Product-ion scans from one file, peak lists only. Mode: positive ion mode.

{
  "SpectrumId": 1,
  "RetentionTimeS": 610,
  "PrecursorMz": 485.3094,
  "mz_array": [485.3114, 275.1129],
  "intensity_array": [1000, 50]
}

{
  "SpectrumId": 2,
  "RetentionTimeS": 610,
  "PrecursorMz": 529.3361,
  "mz_array": [529.3377, 319.1359, 471.3316],
  "intensity_array": [1000, 47, 27]
}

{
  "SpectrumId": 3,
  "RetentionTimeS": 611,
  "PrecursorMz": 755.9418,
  "mz_array": [755.9448, 255.2337],
  "intensity_array": [1000, 222]
}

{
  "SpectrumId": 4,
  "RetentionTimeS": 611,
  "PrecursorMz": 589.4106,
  "mz_array": [589.4109],
  "intensity_array": [1000]
}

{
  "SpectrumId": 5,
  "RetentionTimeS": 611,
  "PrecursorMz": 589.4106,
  "mz_array": [589.4174, 409.3515, 449.2555, 427.3587, 391.3399, 451.2693, 505.3199, 571.4028, 311.2564, 491.3057, 159.1172],
  "intensity_array": [1000, 96, 94, 78, 73, 62, 58, 37, 35, 34, 31]
}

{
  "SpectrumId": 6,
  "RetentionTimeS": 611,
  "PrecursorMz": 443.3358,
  "mz_array": [443.3364],
  "intensity_array": [1000]
}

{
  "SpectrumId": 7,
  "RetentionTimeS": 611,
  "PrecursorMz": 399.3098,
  "mz_array": [399.3132],
  "intensity_array": [1000]
}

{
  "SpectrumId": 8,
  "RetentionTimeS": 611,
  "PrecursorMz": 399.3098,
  "mz_array": [399.3122],
  "intensity_array": [1000]
}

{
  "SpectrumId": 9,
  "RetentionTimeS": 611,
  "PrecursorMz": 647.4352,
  "mz_array": [647.4377],
  "intensity_array": [1000]
}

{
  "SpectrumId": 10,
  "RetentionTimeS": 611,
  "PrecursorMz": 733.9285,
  "mz_array": [647.4356, 603.4094, 642.4799, 54.0094, 598.4533, 691.4613, 686.5055, 425.2168, 559.3817, 130.1595, 355.2829, 648.4384, 599.4556, 604.4122, 643.4819, 554.4265, 311.2576, 730.5308, 485.3097, 529.3353, 427.2669, 731.4520, 443.3346, 733.9280, 625.4531, 692.4643, 581.4266, 711.9149, 687.5082, 714.3995, 403.2339, 573.3599, 471.2939, 487.3604, 687.4287, 573.3118],
  "intensity_array": [1000, 989, 930, 881, 847, 670, 656, 614, 478, 416, 384, 370, 363, 360, 345, 339, 334, 325, 320, 307, 284, 280, 279, 267, 261, 245, 230, 212, 206, 206, 205, 203, 201, 197, 195, 184]
}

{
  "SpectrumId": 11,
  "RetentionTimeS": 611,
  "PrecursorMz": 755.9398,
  "mz_array": [603.4077, 647.4335, 54.0093, 598.4518, 642.4786, 691.4600, 686.5036, 425.2155, 559.3801, 130.1591, 554.4252, 311.2567, 604.4112, 648.4370, 355.2819, 599.4545, 643.4809, 529.3345, 485.3081, 735.4852, 427.2656, 755.9401, 730.5298, 733.9275, 443.3340, 731.4512, 687.5062, 736.4128, 581.4249, 600.4184, 625.4514, 573.3561, 711.9138, 692.4623, 573.3101, 403.2328],
  "intensity_array": [1000, 910, 906, 878, 867, 591, 570, 563, 510, 383, 367, 350, 337, 337, 335, 330, 298, 293, 292, 280, 270, 270, 269, 242, 239, 233, 217, 215, 214, 212, 203, 196, 194, 193, 187, 184]
}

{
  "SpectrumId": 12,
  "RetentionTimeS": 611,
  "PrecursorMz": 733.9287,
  "mz_array": [733.9349, 255.2333],
  "intensity_array": [1000, 242]
}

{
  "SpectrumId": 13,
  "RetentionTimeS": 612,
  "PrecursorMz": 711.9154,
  "mz_array": [711.9149],
  "intensity_array": [1000]
}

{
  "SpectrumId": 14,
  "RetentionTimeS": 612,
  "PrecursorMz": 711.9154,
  "mz_array": [711.9188, 255.2319],
  "intensity_array": [1000, 249]
}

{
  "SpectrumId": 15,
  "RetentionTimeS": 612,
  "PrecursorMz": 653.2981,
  "mz_array": [621.2722, 561.2493, 653.3011, 589.2498],
  "intensity_array": [1000, 833, 601, 80]
}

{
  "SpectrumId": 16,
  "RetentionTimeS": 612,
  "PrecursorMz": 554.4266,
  "mz_array": [255.2340, 554.4305, 227.2021, 537.4067],
  "intensity_array": [1000, 402, 154, 144]
}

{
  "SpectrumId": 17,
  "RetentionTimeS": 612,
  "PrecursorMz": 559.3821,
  "mz_array": [559.3830],
  "intensity_array": [1000]
}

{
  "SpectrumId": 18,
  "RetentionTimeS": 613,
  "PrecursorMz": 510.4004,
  "mz_array": [255.2337, 227.2027, 493.3795],
  "intensity_array": [1000, 332, 118]
}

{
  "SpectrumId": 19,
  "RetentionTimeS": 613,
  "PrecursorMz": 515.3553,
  "mz_array": [515.3564, 165.0907],
  "intensity_array": [1000, 6]
}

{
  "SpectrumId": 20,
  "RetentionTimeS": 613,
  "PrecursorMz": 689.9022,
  "mz_array": [689.9025, 255.2308],
  "intensity_array": [1000, 362]
}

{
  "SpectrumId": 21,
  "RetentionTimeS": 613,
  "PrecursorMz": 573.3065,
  "mz_array": [573.3106],
  "intensity_array": [1000]
}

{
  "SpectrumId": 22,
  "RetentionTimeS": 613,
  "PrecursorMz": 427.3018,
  "mz_array": [427.3006],
  "intensity_array": [1000]
}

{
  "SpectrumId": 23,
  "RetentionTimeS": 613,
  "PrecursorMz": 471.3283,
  "mz_array": [471.3273],
  "intensity_array": [1000]
}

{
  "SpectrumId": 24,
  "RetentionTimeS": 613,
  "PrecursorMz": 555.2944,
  "mz_array": [555.2936],
  "intensity_array": [1000]
}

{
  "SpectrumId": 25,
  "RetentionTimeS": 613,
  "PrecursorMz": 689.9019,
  "mz_array": [256.2649, 427.3016, 471.3283, 54.0094, 383.2758, 515.3548, 425.2163, 257.2685, 559.3809, 130.1594, 355.2826, 609.2719, 554.4249, 603.4077, 510.3996, 428.3072, 466.3733, 472.3331, 598.4526, 516.3585, 584.4221, 689.9014, 409.3827, 670.3687, 403.2333, 311.2572, 573.3054, 667.8880, 255.2325, 555.2935, 68.0121, 567.4197, 501.2880, 301.1425, 297.2408, 405.3210],
  "intensity_array": [1000, 396, 341, 310, 264, 256, 191, 160, 158, 145, 130, 106, 100, 100, 94, 92, 85, 76, 75, 74, 70, 66, 64, 62, 62, 61, 61, 57, 56, 55, 55, 55, 51, 48, 48, 47]
}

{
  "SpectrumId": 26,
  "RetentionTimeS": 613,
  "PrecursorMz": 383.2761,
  "mz_array": [383.2769],
  "intensity_array": [1000]
}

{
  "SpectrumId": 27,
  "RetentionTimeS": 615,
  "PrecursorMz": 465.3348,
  "mz_array": [465.3337],
  "intensity_array": [1000]
}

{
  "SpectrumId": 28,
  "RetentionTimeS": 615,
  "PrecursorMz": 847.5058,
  "mz_array": [847.5070],
  "intensity_array": [1000]
}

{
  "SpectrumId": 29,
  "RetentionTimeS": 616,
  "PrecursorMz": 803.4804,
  "mz_array": [803.4822],
  "intensity_array": [1000]
}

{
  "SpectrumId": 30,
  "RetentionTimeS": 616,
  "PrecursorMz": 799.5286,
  "mz_array": [799.5375, 795.5436],
  "intensity_array": [1000, 158]
}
